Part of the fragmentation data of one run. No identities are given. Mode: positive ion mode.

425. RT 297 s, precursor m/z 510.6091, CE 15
strong (>30%): 136.0631 190.0981 218.1386 240.1342 269.1558 273.1198 309.1575 344.7193 353.1583 413.7154 418.2281 429.7007 448.7515 482.5896

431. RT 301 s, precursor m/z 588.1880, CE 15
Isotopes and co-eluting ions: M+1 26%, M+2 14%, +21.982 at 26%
strong (>30%): 122.0720 315.0931 459.1463 588.1899
medium (5-30%): 115.0224 123.0782 149.0826 156.0596 253.1116 283.1204 288.0635 300.1110 460.1512 552.4144

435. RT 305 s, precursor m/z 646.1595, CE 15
strong (>30%): 136.0606 136.0746 192.0422 264.0576 303.1067 319.1011 493.8483 503.2489 503.7446 517.1069 572.7781 604.2690 605.2751 642.3367

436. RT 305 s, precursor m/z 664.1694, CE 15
strong (>30%): 437.1497
medium (5-30%): 147.0927 184.0944 293.1014 388.0855 437.1601 438.1580 469.2168 535.1307 566.1868 566.2025 567.1929 635.7688 664.1681

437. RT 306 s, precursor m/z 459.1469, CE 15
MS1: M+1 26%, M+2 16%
strong (>30%): 122.0722 129.1034 155.0820 156.0563 168.9930 176.1073 296.0520 323.1353 341.1891 346.1800 373.7158 413.2253 459.1414 459.1532

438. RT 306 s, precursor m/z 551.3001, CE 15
strong (>30%): 104.0523 110.0697 129.1009 129.1044 181.0967 217.0811 259.0062 425.2954 445.2476 457.3602 484.2118 508.2911 519.7535 529.5905

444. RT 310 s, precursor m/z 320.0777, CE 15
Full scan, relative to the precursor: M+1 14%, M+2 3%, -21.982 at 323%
strong (>30%): 124.9484 125.1488 132.0819 145.0866 146.0606 150.9145 191.0747 191.0792 215.0858 215.9743 240.0319 252.1109 275.0981 301.1245

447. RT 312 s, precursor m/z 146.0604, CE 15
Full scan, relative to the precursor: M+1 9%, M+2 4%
strong (>30%): 115.0528 117.0603 118.0630 118.0672 119.0477 123.9879 129.0688
medium (5-30%): 122.1028 131.0635 143.0643

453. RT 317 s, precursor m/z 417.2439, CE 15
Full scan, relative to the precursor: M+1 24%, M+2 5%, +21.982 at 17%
strong (>30%): 175.1190 417.2448
medium (5-30%): 112.0885 116.0692 156.1147 158.0908 169.1371 173.1301 183.0896 183.1496 204.0573 271.1754 355.1715 399.2342

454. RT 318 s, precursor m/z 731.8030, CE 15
strong (>30%): 731.8087
medium (5-30%): 451.7057 483.0752 637.2584 687.2957 709.0078 716.2659 723.2836 723.2956 723.7773 723.7970 723.8184 724.2833 724.7952

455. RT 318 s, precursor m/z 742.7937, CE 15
strong (>30%): 742.7944
medium (5-30%): 354.8050 563.7274 609.2582 641.7514 677.2568 677.2831 685.2721 685.7731 697.1974 725.7756 726.2739 734.7968 737.3297

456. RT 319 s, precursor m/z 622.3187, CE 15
strong (>30%): 102.0537 129.1010 195.1127 203.1027 222.1210 282.1425 313.1875 331.1972 469.6714 571.3030 571.8165 618.0674 618.2955 622.3180

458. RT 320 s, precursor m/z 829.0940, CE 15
strong (>30%): 829.0825 829.1060
medium (5-30%): 129.1031 483.0690 585.8146 719.1686 756.6385 780.7341 809.1143 811.8895 818.4006 819.7261 823.4317 825.8203

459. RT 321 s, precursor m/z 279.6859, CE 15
strong (>30%): 201.0465
medium (5-30%): 120.0805 121.0775 153.0698 171.0323 173.0468 173.0514 183.1465 191.1185 202.0482 206.1481 279.6888
weak (<5%): 143.0726 195.1131

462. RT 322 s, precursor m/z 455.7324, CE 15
strong (>30%): 129.1017 136.0777 140.0146 156.1100 222.0350 268.0604 321.1463 321.1519 333.1779 436.9092 439.1906 445.2071 449.2147 454.2240

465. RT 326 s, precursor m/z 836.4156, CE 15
strong (>30%): 836.4070 836.4211
medium (5-30%): 594.9180 645.2629 646.2712 683.9760 753.9318 759.4511 785.3670 788.3951 794.0503 830.7490 831.0793 832.7933

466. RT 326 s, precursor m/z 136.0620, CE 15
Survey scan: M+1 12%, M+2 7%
strong (>30%): 119.0336

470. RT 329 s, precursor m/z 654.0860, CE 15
strong (>30%): 115.0873 129.1019 241.0827 301.0640 301.0728 341.4129 354.6813 510.2818 512.2492 521.7595 593.3356 642.0999 650.3362 654.0777

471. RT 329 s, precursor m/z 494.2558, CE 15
strong (>30%): 120.0786 129.1044 130.0515 136.0619 136.0780 153.0677 178.0346 199.0678 219.0581 261.1224 287.1704 343.1848 464.5508 467.5701

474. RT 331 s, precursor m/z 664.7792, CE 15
strong (>30%): 147.0923 636.2733
medium (5-30%): 148.0951 359.0978 437.1463 457.2191 566.1911 578.2892 634.3220 635.7509 635.7623 635.7750
weak (<5%): 129.1049 590.7662

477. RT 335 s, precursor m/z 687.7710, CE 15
strong (>30%): 385.0513 430.1411 508.7226 509.2267 557.7072 614.7275 615.2257 687.7803
medium (5-30%): 463.1763 535.1833 550.8592 615.2355 679.6844 685.6506

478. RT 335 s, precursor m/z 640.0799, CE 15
strong (>30%): 129.1042 289.0638 307.1043 308.9250 491.1714 501.2578 581.2197 601.9736 611.2378 618.6021 621.9376 631.0596 632.3123 636.3423

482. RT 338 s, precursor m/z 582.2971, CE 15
strong (>30%): 127.0854 129.1035 169.0617 169.1034 187.1057 370.0616 489.2443 534.6071 541.2733 544.2401 550.6199 563.7469 570.9626 575.4573

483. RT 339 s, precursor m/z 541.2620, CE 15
strong (>30%): 541.2625
medium (5-30%): 110.0706 129.1043 185.0924 203.1227 212.0835 241.0723 323.2037 341.6826 430.1608 459.8386 480.2445 532.7424 538.0530

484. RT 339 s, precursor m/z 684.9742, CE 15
strong (>30%): 261.1777 315.0894 366.0302 429.1188 436.2378 482.1869 505.6612 550.1990 588.1954 593.9983 630.2652 631.0715 653.0736 679.6346

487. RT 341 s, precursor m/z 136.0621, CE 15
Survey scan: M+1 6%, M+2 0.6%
strong (>30%): 119.0365 136.0607
medium (5-30%): 107.0506 115.1549 120.0826 125.0181 136.0648

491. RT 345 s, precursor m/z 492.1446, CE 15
strong (>30%): 125.0420 130.0478 135.0832 145.0594 153.0653 178.0325 199.0721 210.0120 243.0411 339.0569 412.8467
medium (5-30%): 129.0416 131.0486 297.0099

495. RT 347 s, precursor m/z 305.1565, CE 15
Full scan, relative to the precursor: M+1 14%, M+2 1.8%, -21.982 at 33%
strong (>30%): 305.1569
weak (<5%): 110.0742 114.9861 125.0615 127.0294 136.0600 194.0984 200.1147 200.1201 200.8845 214.0977 218.8954 227.0906 265.9620

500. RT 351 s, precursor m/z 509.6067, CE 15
strong (>30%): 119.0526 129.0988 136.0606 136.0654 138.0667 183.1464 195.1123 240.1352 242.8607 249.0976 268.3271 355.1751 442.1739 482.9881

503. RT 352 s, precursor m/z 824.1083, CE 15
strong (>30%): 379.0102 477.0463 824.1006
medium (5-30%): 250.0935 281.0326 361.0018 379.0194 459.0360 478.0551 557.0112 575.0177 671.0421 780.1177 816.8536

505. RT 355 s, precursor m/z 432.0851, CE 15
strong (>30%): 255.0636 256.0684 432.0848
medium (5-30%): 136.0623 140.9195 199.0751 254.8382 261.0310 267.0433 272.8505 357.0507 375.0642 390.0786
weak (<5%): 157.0623

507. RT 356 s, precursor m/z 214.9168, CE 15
strong (>30%): 112.9214 113.0421 118.9211 133.8740 136.9323 140.9211 141.0727 155.0624 156.0594 177.0220 198.8910 201.1279 203.0158 214.9131

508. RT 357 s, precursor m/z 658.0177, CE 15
strong (>30%): 136.0625 155.0819 305.7273 363.0356 398.0146 479.7376 481.6932 491.2031 585.9922 607.4736 609.5121 625.6812 652.9805 658.0175

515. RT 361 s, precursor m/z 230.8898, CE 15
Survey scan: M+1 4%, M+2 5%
strong (>30%): 132.9049 134.8934 150.9149
medium (5-30%): 112.8987 112.9251 113.0441 114.0904 128.8948 130.9090 151.9046 156.8891 159.9645 162.9141 171.8597

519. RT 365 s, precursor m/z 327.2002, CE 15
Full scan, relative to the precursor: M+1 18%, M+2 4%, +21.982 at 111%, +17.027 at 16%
strong (>30%): 110.0733 140.9133 172.8621 193.9940 194.9976 196.9989 209.9162 246.8617 249.8276 268.9330 277.0374 279.0812 280.9857 308.9819

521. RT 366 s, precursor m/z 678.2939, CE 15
strong (>30%): 147.0902 532.0228 600.5656 662.1042 678.2890
medium (5-30%): 110.0734 129.1075 462.9129 538.5687 569.3184 599.1229 618.7137 640.5196 657.7562

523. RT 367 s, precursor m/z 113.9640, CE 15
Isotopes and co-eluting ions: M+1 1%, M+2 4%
strong (>30%): 102.8263 112.2757

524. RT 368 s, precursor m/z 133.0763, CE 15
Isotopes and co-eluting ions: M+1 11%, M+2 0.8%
strong (>30%): 133.0766
medium (5-30%): 106.0645 118.0534 119.0349 131.0611
weak (<5%): 107.0701 116.0523 117.0468 119.0556

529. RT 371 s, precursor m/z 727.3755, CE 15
strong (>30%): 130.0484 147.0734 147.0786 297.1531 357.2123 545.2973 593.6466 655.3439 655.3595 655.6874 655.7028 656.0020 714.7566 716.4084

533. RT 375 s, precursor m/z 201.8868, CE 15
strong (>30%): 100.0769 116.9148 132.9048 133.0779 134.9586 143.0750 145.8990 145.9682 164.0383 174.0999 175.0877 175.1104 176.0561 196.0819

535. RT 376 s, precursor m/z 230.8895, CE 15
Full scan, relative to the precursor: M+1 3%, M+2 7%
strong (>30%): 132.9040 150.9121 150.9174
medium (5-30%): 118.9222 133.9037 134.8941 134.9040 156.8881 156.8942 156.9151 158.9255 168.9240 173.9073 228.8482

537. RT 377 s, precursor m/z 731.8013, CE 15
strong (>30%): 723.2889 731.7985
medium (5-30%): 366.2247 462.4761 525.9437 544.5507 611.1193 615.2795 657.6046 690.3296 720.5338 720.9349 723.7996 724.8076

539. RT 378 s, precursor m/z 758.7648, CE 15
strong (>30%): 389.7284 430.1757 481.1795 584.7947 621.5786 639.7217 674.5566 683.3049 687.7371 695.2995 705.5214 726.9904 738.5757 739.1956

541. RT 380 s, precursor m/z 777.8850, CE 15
strong (>30%): 129.1007 316.1183 631.6422 681.1890 681.5543 684.2941 684.6677 718.2256 722.0563 724.9841 740.7516 759.9930 771.3777 777.8892

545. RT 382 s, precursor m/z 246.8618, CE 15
strong (>30%): 111.8719 132.9024 149.9068 156.8887 159.9521 167.9128 167.9186 170.9214 174.0750 178.1011 178.8733 190.9438 196.8783 218.0901

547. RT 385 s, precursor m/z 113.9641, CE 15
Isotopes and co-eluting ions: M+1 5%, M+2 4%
strong (>30%): 104.5446 108.7474

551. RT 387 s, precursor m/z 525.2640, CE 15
strong (>30%): 102.0557 129.0689 240.1337 242.0966 268.9041 271.0619 321.9286 323.1218 382.2304 384.0806 386.8075 395.6649 487.1706 525.2694

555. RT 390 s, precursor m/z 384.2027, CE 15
strong (>30%): 152.0131 172.1442 178.9560 196.8570 204.1261 208.0610 210.0673 225.0252 237.0919 295.0557 295.1244 295.9754 323.0433 338.9875

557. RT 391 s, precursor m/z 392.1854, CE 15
strong (>30%): 115.0870 124.0084 136.0627 149.0236 149.0699 149.9895 174.1005 177.1020 198.0962 216.0799 252.1331 287.1366 298.0637 353.9887

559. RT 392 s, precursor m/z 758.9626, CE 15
strong (>30%): 110.0716 112.0382 141.1021 144.0666 169.0990 514.2126 596.5165 611.7466 669.1957 709.3823 738.5876 744.6815 745.3717 746.6578

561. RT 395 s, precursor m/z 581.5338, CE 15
strong (>30%): 199.0775 236.0246 327.0850 328.3364 391.1350 420.2545 470.6676 499.8791 525.5769 554.9191 565.2408 568.7997 569.9125 577.2515

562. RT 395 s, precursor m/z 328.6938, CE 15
strong (>30%): 118.9214 119.0491 128.8735 129.8791 135.0473 136.0752 157.1095 159.0922 164.0720 172.8643 184.0727 186.0970 219.8037 270.8463

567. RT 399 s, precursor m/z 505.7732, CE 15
strong (>30%): 127.0859 234.8436 240.1419 254.9446 324.1022 346.1987 360.2008 406.1625 410.6965 449.2345 455.5396 463.2231 489.2044 497.7253

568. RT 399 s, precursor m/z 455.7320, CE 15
strong (>30%): 110.0712 120.0804 129.1031 178.0324 195.1150 199.1799 254.0870 283.1133 309.1242 327.1335 358.7754 393.1780 449.2025 452.2582

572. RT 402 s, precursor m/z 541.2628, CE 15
strong (>30%): 185.0952 192.9424 287.0643 442.8273 449.2066 463.0968 481.2574 484.7383 532.7637 541.2649
medium (5-30%): 120.0828 301.0455 457.2297 532.7354

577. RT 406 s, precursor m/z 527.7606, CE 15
strong (>30%): 110.0709 129.1008 271.0609 461.7141 505.7400 527.7562
medium (5-30%): 138.1567 237.0215 312.0445 346.0406 347.0924 357.0642 483.7092 489.5343

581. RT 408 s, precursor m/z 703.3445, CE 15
strong (>30%): 120.0827 136.0608 364.1506 510.5309 550.7132 551.8022 600.8726 602.6219 648.7736 678.9167 692.1202 694.5849 696.3199 703.3389

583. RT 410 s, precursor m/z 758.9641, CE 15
strong (>30%): 133.0610 245.0772 316.1148 356.1561 372.1942 519.2793 650.6131 684.3241 695.5126 696.5713 721.6030 743.2756 745.5924 756.6325

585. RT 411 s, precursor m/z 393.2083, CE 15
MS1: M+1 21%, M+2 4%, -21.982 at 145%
strong (>30%): 393.2076
weak (<5%): 107.0644 130.8484 170.9864 173.1095 216.0871 224.0362 225.0810 290.1974 300.1095 303.1423 323.2126 359.3931 380.1949

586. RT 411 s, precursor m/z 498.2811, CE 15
strong (>30%): 110.0713 134.0967 136.0754 160.0743 187.0079 252.1009 320.0687 322.6813 348.0689 350.9496 361.7295 378.1325 393.0183 468.7186

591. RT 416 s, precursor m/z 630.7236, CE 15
strong (>30%): 129.1015 445.2251 470.1969 515.6114 571.1030 576.2466 590.9998 592.3248 606.9588 623.9346 627.1240 627.7193 628.1821 630.7266

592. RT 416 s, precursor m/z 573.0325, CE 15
strong (>30%): 129.1036 352.1562 388.1481 426.9752 481.8265 500.5105 511.2590 511.7717 512.2670 531.6195 541.5259 543.6295 564.8665 573.0288

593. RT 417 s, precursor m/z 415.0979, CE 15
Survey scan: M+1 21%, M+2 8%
strong (>30%): 147.0442 153.0813 158.0953 167.0451 183.1486 202.9658 226.1479 306.1565 312.3510 367.0550 379.1130 379.2135 391.6649 407.2708

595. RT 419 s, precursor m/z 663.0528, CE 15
strong (>30%): 129.1034
medium (5-30%): 471.2201 614.9218 619.5450 620.6443 629.1261 631.0820 645.9269 656.8370 658.8312 658.8435 658.9438 659.3320 663.0524

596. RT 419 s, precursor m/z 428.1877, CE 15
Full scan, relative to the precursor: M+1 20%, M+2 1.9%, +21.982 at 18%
strong (>30%): 248.1232 248.1288 255.0650 428.1874
medium (5-30%): 118.0328 136.0621 163.0638 199.0739 200.0810 201.0374 203.0539 206.1541 249.1289 250.1388

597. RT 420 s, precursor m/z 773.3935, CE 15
strong (>30%): 129.1028 773.3917
medium (5-30%): 212.0777 560.7833 673.3507 717.8905 731.8905 738.2775 742.7932 745.3271 746.0549 769.1860 770.3877 770.7123

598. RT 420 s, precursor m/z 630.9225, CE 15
strong (>30%): 129.1033 136.0755 193.0302 268.1629 283.0258 307.1045 488.2151 555.9528 582.9088 589.6094 593.9337 602.3121 627.3248 630.9169

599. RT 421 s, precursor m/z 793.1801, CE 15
strong (>30%): 129.1030 226.1190 648.6066 725.8901 759.6655 771.2347 782.0518 782.3880 784.2355 785.9685 788.0986 789.3845 789.5875 791.5949

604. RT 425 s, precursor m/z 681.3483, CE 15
strong (>30%): 116.0717 123.0430 129.1029 297.1080 315.1222 331.0798 567.2834 602.9344 638.7146 641.9097 646.1362 647.8016 664.9990 681.3418

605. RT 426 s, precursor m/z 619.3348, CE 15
strong (>30%): 136.0764 219.1472 317.2059 429.1463 479.2588 489.2623 500.2246 511.5993 534.1625 534.2635 542.6052 567.2498 612.2879 619.3439

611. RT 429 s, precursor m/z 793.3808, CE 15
strong (>30%): 129.1021 199.0715 316.1115 387.1514 528.7304 701.6241 706.3142 759.3062 760.5895 763.6993 778.3546 784.8339 787.6425 789.9829

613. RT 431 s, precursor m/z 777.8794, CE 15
strong (>30%): 129.1031 227.0690 244.0905 252.0990 288.1223 316.1133 668.9293 690.0214 708.1290 725.9835 726.7443 747.2012 777.8710 777.8854

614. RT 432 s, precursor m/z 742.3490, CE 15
strong (>30%): 359.1681 513.5876 525.5977 683.2947 707.3605 709.3574 719.2795 726.9781 730.3657 736.8508 742.3531
medium (5-30%): 651.3325 690.3343 691.5932

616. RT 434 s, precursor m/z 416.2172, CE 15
strong (>30%): 120.0794 129.1027 141.0700 150.0221 155.0806 155.1188 158.0934 162.0936 195.1158 234.1204 240.0988 358.0811 385.4051 398.2325

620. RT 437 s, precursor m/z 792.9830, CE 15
strong (>30%): 110.0722 245.0767 288.1154 387.1477 452.0008 533.9200 547.2775 629.8233 633.4890 654.3636 711.3500 764.3533 778.2017 791.3903

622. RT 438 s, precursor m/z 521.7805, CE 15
strong (>30%): 120.0820 123.0943 129.1005 129.1045 212.0981 226.1566 245.1072 337.1757 345.1761 357.1966 376.0909 479.1721 487.2416 519.2998

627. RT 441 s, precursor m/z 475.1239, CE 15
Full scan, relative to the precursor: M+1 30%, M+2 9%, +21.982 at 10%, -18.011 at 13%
strong (>30%): 304.0714 475.1238
medium (5-30%): 194.0420 201.0654 297.0528 305.0708 315.0614
weak (<5%): 177.0656 211.0720 247.0520 258.0832 306.0677 338.0967 387.1073

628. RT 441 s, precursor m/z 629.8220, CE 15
strong (>30%): 104.0529 129.1047 148.0396 270.1472 381.7120 390.2064 438.0320 439.0319 472.2454 564.2960 564.7961 600.3034 600.7736 629.8239

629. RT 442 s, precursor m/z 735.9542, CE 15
strong (>30%): 169.0971 238.0437 260.0890 539.2998 558.9264 561.0580 580.7749 678.5855 691.3408 717.5060 719.5215 720.3745 729.4928 734.3131

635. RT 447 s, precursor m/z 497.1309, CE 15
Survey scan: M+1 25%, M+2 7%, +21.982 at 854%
strong (>30%): 130.0504 148.0388
medium (5-30%): 116.0172 120.0462 136.0625 170.0267 172.0601 179.0493 229.0662 247.0736 275.0701 326.0534 414.1414 424.8542

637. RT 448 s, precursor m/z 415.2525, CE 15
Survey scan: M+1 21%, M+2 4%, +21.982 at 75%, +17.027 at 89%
strong (>30%): 255.0639
medium (5-30%): 199.0734 227.0703 256.0666
weak (<5%): 133.0860 134.9944 137.0245 157.0636 216.1187 217.2287 222.1259 227.0749 237.0561 247.9267

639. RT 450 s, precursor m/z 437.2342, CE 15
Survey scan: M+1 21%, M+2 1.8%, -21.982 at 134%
strong (>30%): 437.2339
weak (<5%): 128.0628 224.1240 226.1177 277.0455 278.0475 341.1194 417.4413

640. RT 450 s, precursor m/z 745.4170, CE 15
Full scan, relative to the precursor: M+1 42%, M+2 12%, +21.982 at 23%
strong (>30%): 745.4150
weak (<5%): 129.1022 211.1562 253.1643 399.2382 421.8513 456.2866 476.2442 658.8505 695.0558 709.7465 711.2821 728.3963 734.7065

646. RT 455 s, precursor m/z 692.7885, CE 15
strong (>30%): 129.1019 155.0832 373.1842 581.2529 581.2641 583.3005 600.3138 655.7259 657.7501 661.1323 674.8300 677.0809 691.0219
medium (5-30%): 630.5494

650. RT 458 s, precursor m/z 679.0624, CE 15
strong (>30%): 129.1024 655.9432
medium (5-30%): 185.0918 213.0858 222.1239 226.1184 240.1335 585.2477 635.1207 655.7403 656.1517 656.3411 661.5415 679.0617

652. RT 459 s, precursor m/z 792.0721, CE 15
strong (>30%): 792.0707
medium (5-30%): 129.1025 226.1185 773.8858 789.0648 789.4022
weak (<5%): 213.0857 240.1336 722.8710 745.3824 773.6360 774.3920 789.2401 789.5684

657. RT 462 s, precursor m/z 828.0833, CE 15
strong (>30%): 828.0820
medium (5-30%): 129.1024 185.0919 213.0880 769.6451 774.3968 810.7467 818.8115 822.0687 825.0826 825.2524 825.3995 826.1775 826.4081

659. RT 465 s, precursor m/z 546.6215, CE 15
strong (>30%): 129.1023 212.1035 213.0846 257.0473 267.1105 270.1036 289.1263 305.8538 372.0441 475.2623 493.1910 502.2598 527.7143 534.2811

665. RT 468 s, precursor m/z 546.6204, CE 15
strong (>30%): 110.0716 113.1124 120.0825 232.0825 239.1099 368.9760 373.2297 408.2231 429.3583 452.1698 459.1423 502.2130 521.9543 532.9245

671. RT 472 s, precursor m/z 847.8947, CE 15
strong (>30%): 129.1019 847.8911 847.9060
medium (5-30%): 226.1175 244.1290 761.3402 774.8506 790.4086 797.4094 804.6533 809.2002 818.8994 824.8996 841.5096

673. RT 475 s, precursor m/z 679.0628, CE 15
strong (>30%): 129.1023 226.1198 656.1410
medium (5-30%): 195.0753 466.2859 558.8206 610.7073 612.3099 639.6140 642.9969 652.7516 655.9330 661.3405 676.3492

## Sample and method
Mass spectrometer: Waters SYNAPT G2-S
